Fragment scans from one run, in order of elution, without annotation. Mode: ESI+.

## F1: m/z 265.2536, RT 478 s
95.091[188]; 109.104[192]; 121.104[179]; 127.140[157]; 141.904[153];
149.127[201]; 151.149[183]; 242.867[188]; 244.881[192]; 247.073[175];
247.246[520]; 248.238[231]; 263.123[306]; 265.252[1000]

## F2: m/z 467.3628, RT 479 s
233.150[299]; 329.208[374]; 353.305[272]; 356.683[340]; 385.272[279];
407.333[619]; 408.323[463]; 408.500[320]; 409.325[265]; 428.325[299];
464.328[279]; 464.503[306]; 465.164[401]; 465.323[1000]

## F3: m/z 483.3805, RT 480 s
124.120[176]; 285.031[185]; 301.143[194]; 350.278[176]; 358.321[227];
373.233[181]; 460.327[259]; 467.361[218]; 469.351[171]; 480.380[213];
481.304[250]; 481.367[968]; 481.816[273]; 483.381[1000]

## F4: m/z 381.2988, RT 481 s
79.071[54]; 98.963[72]; 147.018[53]; 248.282[54]; 249.148[59];
279.837[62]; 315.226[119]; 316.053[43]; 316.227[72]; 336.178[48];
366.413[37]; 376.046[48]; 379.190[60]; 381.298[1000]

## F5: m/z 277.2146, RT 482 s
109.067[140]; 109.096[153]; 131.084[166]; 209.152[61]; 212.983[223];
252.116[131]; 263.021[96]; 275.119[118]; 277.218[1000]

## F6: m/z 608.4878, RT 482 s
199.109[136]; 208.106[150]; 316.223[147]; 327.225[350]; 329.230[154];
352.255[227]; 383.364[185]; 549.612[150]; 576.912[168]; 600.179[157];
604.883[143]; 605.770[157]; 606.529[161]; 608.483[1000]

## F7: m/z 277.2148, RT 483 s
84.898[674]; 153.054[804]; 165.127[1000]; 185.090[870]; 185.846[130];
197.803[913]; 211.235[543]; 275.192[565]; 275.268[804]

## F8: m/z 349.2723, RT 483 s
129.945[46]; 161.062[26]; 187.889[46]; 196.908[39]; 218.085[41];
262.305[41]; 279.780[28]; 305.173[42]; 316.361[31]; 346.143[29];
347.219[48]; 347.250[100]; 347.291[67]; 349.270[1000]

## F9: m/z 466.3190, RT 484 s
159.113[44]; 196.790[41]; 231.197[43]; 269.169[32]; 283.105[35];
289.778[54]; 294.176[41]; 331.215[34]; 352.976[32]; 353.238[45];
354.863[49]; 363.011[29]; 387.220[34]; 466.320[1000]

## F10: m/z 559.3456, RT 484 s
111.080[144]; 159.973[154]; 169.192[130]; 186.946[151]; 201.097[137];
227.204[127]; 311.305[141]; 458.121[134]; 489.218[204]; 548.348[144];
548.847[134]; 557.398[217]; 557.535[130]; 559.344[1000]

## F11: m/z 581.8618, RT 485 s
184.889[238]; 277.166[230]; 301.170[266]; 311.299[259]; 314.167[259];
315.224[554]; 349.187[273]; 355.110[288]; 509.305[453]; 565.553[230];
570.377[281]; 579.488[439]; 580.316[281]; 581.859[1000]

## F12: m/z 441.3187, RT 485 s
103.041[208]; 200.028[243]; 242.281[208]; 293.238[197]; 316.234[185];
327.232[249]; 355.246[231]; 377.232[283]; 393.871[231]; 397.394[208];
398.407[202]; 438.306[231]; 439.348[260]; 441.318[1000]

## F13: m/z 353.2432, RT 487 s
123.115[72]; 189.790[93]; 265.254[190]; 299.160[76]; 304.124[77];
313.314[74]; 315.233[111]; 331.299[103]; 335.175[69]; 340.748[74];
350.263[82]; 351.215[82]; 351.286[124]; 353.244[1000]

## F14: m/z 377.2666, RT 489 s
90.923[231]; 128.951[276]; 152.107[276]; 286.259[440]; 366.901[216];
375.205[284]; 375.285[373]; 377.262[1000]

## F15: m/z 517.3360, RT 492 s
235.111[252]; 235.132[209]; 242.929[223]; 335.251[273]; 348.228[201];
351.224[324]; 379.922[230]; 514.252[281]; 514.789[388]; 515.209[237];
515.259[338]; 515.319[266]; 515.808[432]; 517.330[1000]

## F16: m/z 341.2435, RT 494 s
203.219[167]; 214.834[195]; 242.821[80]; 247.244[100]; 262.265[147];
265.108[20]; 280.252[147]; 310.049[112]; 338.301[84]; 339.265[171];
341.243[1000]

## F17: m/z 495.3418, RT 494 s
226.950[218]; 237.954[37]; 255.159[36]; 313.147[45]; 362.952[54];
381.286[41]; 382.686[54]; 391.236[55]; 433.929[67]; 484.361[36];
492.299[41]; 492.662[58]; 493.829[39]; 495.339[1000]

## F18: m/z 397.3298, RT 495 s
143.928[52]; 151.909[68]; 289.927[112]; 296.313[114]; 329.252[117];
330.242[120]; 341.233[91]; 372.035[96]; 380.323[31]; 385.968[91];
395.242[94]; 395.313[73]; 397.327[1000]

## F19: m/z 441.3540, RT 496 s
109.098[177]; 115.841[146]; 158.963[184]; 269.964[209]; 326.786[247];
376.289[158]; 382.328[316]; 388.200[196]; 394.183[279]; 438.777[222];
439.217[240]; 439.306[240]; 439.507[184]; 441.355[1000]

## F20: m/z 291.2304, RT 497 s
226.953[891]; 233.095[652]; 237.746[109]; 289.128[1000]

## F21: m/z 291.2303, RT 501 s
147.168[337]; 158.968[184]; 220.227[203]; 226.958[227]; 246.063[37];
249.183[172]; 265.275[209]; 289.135[209]; 289.226[190]; 291.228[1000]

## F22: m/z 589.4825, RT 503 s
154.001[151]; 237.227[133]; 255.235[133]; 314.159[140]; 330.278[159];
341.932[133]; 348.176[133]; 382.818[140]; 393.192[129]; 400.674[125];
468.768[166]; 566.376[292]; 587.480[129]; 589.480[1000]

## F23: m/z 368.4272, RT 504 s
148.069[148]; 225.153[84]; 227.966[123]; 253.223[169]; 287.276[139];
299.190[120]; 303.159[87]; 315.031[130]; 329.247[193]; 331.186[133];
331.338[102]; 351.175[130]; 366.244[120]; 368.423[1000]

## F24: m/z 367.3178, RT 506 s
135.123[509]; 150.138[405]; 184.886[405]; 194.816[172]; 252.865[267];
267.269[431]; 296.093[328]; 329.230[517]; 329.258[345]; 333.138[310];
364.366[198]; 365.141[707]; 365.179[216]; 367.312[1000]

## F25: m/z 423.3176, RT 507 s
205.205[493]; 222.947[435]; 247.129[420]; 263.253[681]; 271.100[696];
287.193[551]; 337.318[406]; 341.333[507]; 353.264[841]; 354.017[464];
355.256[1000]; 359.060[420]; 359.207[507]; 421.168[363]

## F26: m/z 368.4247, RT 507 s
111.118[114]; 281.958[81]; 283.991[86]; 299.195[251]; 301.191[130];
301.215[103]; 312.254[114]; 329.165[103]; 329.246[73]; 330.243[84];
359.441[122]; 366.141[138]; 366.825[76]; 368.423[1000]

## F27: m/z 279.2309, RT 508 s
155.054[66]; 216.790[55]; 219.126[450]; 277.186[1000]

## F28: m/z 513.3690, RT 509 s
131.109[229]; 179.164[219]; 229.220[590]; 232.202[219]; 245.030[239];
257.248[1000]; 258.247[249]; 272.188[224]; 283.175[259]; 289.222[210];
328.223[219]; 371.248[263]; 387.281[244]; 510.387[254]

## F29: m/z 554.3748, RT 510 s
142.941[870]; 215.097[545]; 245.121[520]; 276.149[675]; 300.255[701];
305.367[753]; 318.964[494]; 417.235[597]; 458.082[624]; 524.353[688];
524.856[740]; 543.381[1000]; 551.893[558]; 552.695[805]

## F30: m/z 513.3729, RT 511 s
185.133[953]; 214.155[311]; 231.194[415]; 243.175[290]; 255.029[207];
289.238[270]; 445.279[326]; 510.343[1000]; 510.846[798]; 510.918[228];
511.351[575]; 511.409[259]; 511.816[316]; 511.872[228]

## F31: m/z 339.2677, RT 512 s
122.108[371]; 155.141[423]; 188.974[443]; 226.949[340]; 253.134[433];
283.266[505]; 301.132[423]; 304.300[289]; 321.313[495]; 329.883[402];
337.112[278]; 337.204[351]; 337.230[309]; 339.267[1000]

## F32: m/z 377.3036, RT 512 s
152.058[127]; 157.993[140]; 173.019[140]; 226.958[153]; 229.056[153];
244.925[210]; 260.894[210]; 280.889[144]; 288.847[214]; 345.348[127];
368.886[109]; 374.222[140]; 375.328[140]; 377.300[1000]

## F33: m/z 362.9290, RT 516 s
158.942[253]; 158.962[598]; 160.999[121]; 175.006[299]; 178.063[264];
189.990[558]; 226.952[1000]; 305.245[253]; 306.248[247]; 360.138[259];
360.329[581]; 361.276[184]; 361.315[431]; 361.339[448]

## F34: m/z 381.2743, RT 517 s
269.071[235]; 343.262[170]; 347.330[274]; 373.737[118]; 374.164[261];
381.274[1000]

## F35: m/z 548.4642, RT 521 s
184.898[131]; 231.194[104]; 263.718[95]; 279.224[104]; 299.188[93];
301.222[113]; 343.254[184]; 413.273[100]; 430.268[133]; 435.174[131];
479.238[160]; 526.753[109]; 545.373[151]; 548.466[1000]

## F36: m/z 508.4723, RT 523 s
228.228[333]; 266.248[355]; 270.238[462]; 281.260[753]; 298.270[441];
301.212[409]; 365.804[419]; 446.776[333]; 478.497[430]; 490.448[430];
491.443[333]; 492.459[355]; 506.376[344]; 508.472[1000]

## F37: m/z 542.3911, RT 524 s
185.139[646]; 213.981[434]; 214.154[1000]; 243.178[535]; 272.698[515];
289.242[687]; 301.716[515]; 330.238[444]; 359.256[495]; 385.254[525];
428.280[434]; 485.343[576]; 487.336[495]; 542.385[515]

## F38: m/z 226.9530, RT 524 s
130.472[53]; 158.966[1000]; 174.461[44]; 200.964[336]

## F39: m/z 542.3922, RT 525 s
117.086[724]; 173.153[948]; 178.978[948]; 185.131[1000]; 192.141[707];
214.158[845]; 243.177[759]; 264.261[759]; 291.216[776]; 336.926[828];
429.269[811]; 429.322[741]; 430.915[689]; 447.297[672]

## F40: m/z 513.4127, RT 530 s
138.105[46]; 162.940[51]; 217.096[45]; 244.975[51]; 294.948[54];
303.153[46]; 308.866[45]; 325.263[58]; 379.920[52]; 420.074[48];
466.974[47]; 483.329[49]; 511.315[55]; 513.413[1000]

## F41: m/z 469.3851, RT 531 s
226.746[63]; 362.720[78]; 369.713[63]; 401.284[61]; 423.107[68];
427.260[65]; 438.202[61]; 450.440[72]; 466.363[79]; 467.282[113];
467.365[61]; 467.524[65]; 467.787[98]; 469.385[1000]

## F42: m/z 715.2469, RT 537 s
142.938[315]; 164.920[1000]; 232.904[484]; 300.890[398]; 301.899[180];
302.896[177]; 647.259[737]; 648.249[256]; 650.262[256]; 691.420[190];
693.321[180]; 712.081[180]; 713.181[204]; 715.243[291]

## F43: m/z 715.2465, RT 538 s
89.008[228]; 164.920[502]; 210.929[233]; 232.916[233]; 300.895[1000];
362.916[228]; 577.451[233]; 634.870[222]; 647.255[878]; 648.261[497];
691.414[307]; 711.412[228]; 712.123[249]; 712.979[228]

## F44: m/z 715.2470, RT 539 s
142.941[262]; 158.962[228]; 164.923[688]; 232.906[609]; 293.193[287];
300.895[1000]; 329.247[248]; 440.896[252]; 579.265[332]; 624.715[307];
634.934[267]; 647.251[252]; 712.365[243]; 713.466[302]

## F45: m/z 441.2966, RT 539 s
305.148[150]; 371.152[283]; 388.301[129]; 394.660[170]; 426.383[150];
438.488[180]; 441.296[1000]

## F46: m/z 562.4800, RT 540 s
158.962[365]; 227.207[365]; 357.270[430]; 362.922[570]; 383.293[290];
415.314[299]; 422.897[336]; 430.901[1000]; 493.216[308]; 493.246[580];
517.326[580]; 559.352[804]; 560.446[299]; 562.478[888]

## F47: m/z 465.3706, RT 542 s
216.919[140]; 226.946[103]; 276.176[106]; 280.046[143]; 312.222[70];
330.853[125]; 392.280[94]; 444.691[85]; 456.823[91]; 462.280[103];
462.327[91]; 463.183[125]; 463.423[94]; 465.373[1000]

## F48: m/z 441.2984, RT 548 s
226.959[141]; 269.235[213]; 281.718[112]; 314.329[125]; 333.280[193];
386.203[145]; 394.140[129]; 405.185[129]; 424.340[173]; 427.939[205];
438.299[185]; 438.486[161]; 439.265[137]; 441.298[1000]

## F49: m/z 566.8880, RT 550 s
158.968[205]; 166.058[164]; 184.892[151]; 226.953[243]; 264.269[188];
294.940[236]; 294.981[151]; 328.279[164]; 362.928[1000]; 430.915[997];
498.901[195]; 564.341[151]; 564.408[151]; 564.861[154]

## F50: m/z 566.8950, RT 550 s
158.966[354]; 162.838[177]; 226.952[536]; 294.938[473]; 314.254[194];
362.397[232]; 362.930[1000]; 371.298[236]; 430.913[604]; 474.321[283];
498.909[253]; 563.509[219]; 564.019[224]; 564.364[198]

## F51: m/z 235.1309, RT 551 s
88.997[23]; 172.023[171]; 207.182[182]; 220.880[91]; 224.876[141];
233.116[148]; 235.129[1000]

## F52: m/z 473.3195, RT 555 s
132.011[151]; 133.998[168]; 150.011[373]; 199.055[209]; 200.059[380];
203.074[151]; 250.239[168]; 256.123[158]; 267.116[322]; 269.127[175];
281.139[182]; 429.222[161]; 458.313[164]; 473.321[1000]

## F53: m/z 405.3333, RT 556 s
133.989[138]; 226.958[191]; 271.003[66]; 279.882[79]; 290.021[66];
300.748[120]; 335.152[59]; 337.178[79]; 358.312[117]; 401.123[56];
403.070[61]; 403.330[56]; 403.374[56]; 405.332[1000]

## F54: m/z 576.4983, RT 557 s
211.061[123]; 226.955[123]; 298.347[155]; 369.202[126]; 406.181[155];
420.239[141]; 444.434[126]; 451.206[126]; 471.403[132]; 573.448[355];
574.364[314]; 574.456[147]; 574.503[176]; 576.495[1000]

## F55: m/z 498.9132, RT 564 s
92.993[102]; 109.140[88]; 158.966[158]; 161.017[96]; 226.951[1000];
271.152[94]; 294.940[209]; 295.933[113]; 362.926[139]; 428.363[84];
430.909[152]; 497.121[98]; 497.276[88]; 497.391[92]

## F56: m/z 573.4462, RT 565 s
261.023[186]; 337.318[205]; 437.169[279]; 505.404[200]; 570.381[437];
570.589[205]; 570.738[428]; 570.790[219]; 571.041[205]; 571.332[200];
571.689[195]; 571.732[260]; 571.941[228]; 573.445[1000]

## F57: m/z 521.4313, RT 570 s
184.906[302]; 226.952[396]; 262.248[242]; 295.238[225]; 296.330[214];
344.687[247]; 452.211[203]; 453.189[209]; 456.338[236]; 489.293[286];
497.010[247]; 518.831[225]; 519.425[203]; 521.432[1000]

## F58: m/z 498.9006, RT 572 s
104.917[76]; 184.888[114]; 226.951[1000]; 294.944[104]; 362.925[290];
385.299[74]; 429.327[95]; 430.906[121]; 431.334[68]; 434.000[108];
496.199[106]; 496.321[74]; 496.819[72]; 497.319[131]

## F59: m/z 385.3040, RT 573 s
139.905[181]; 182.011[276]; 184.890[476]; 250.148[200]; 301.198[400];
309.734[57]; 342.695[57]; 381.356[162]; 382.308[495]; 382.473[124];
383.275[400]; 383.315[371]; 385.302[1000]

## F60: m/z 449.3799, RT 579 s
120.986[790]; 155.963[822]; 174.932[548]; 176.071[709]; 178.983[677];
226.943[597]; 243.941[468]; 259.013[822]; 261.020[613]; 264.921[919];
350.810[613]; 362.927[742]; 447.288[484]; 447.348[1000]

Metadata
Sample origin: Homo sapiens
MS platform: maXis
Preparation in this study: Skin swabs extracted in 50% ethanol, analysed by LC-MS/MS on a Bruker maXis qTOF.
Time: day 5
Material: facial skin swab
Study: 3D molecular analysis of skin surface Time Course -man-Face. MS/MS Data
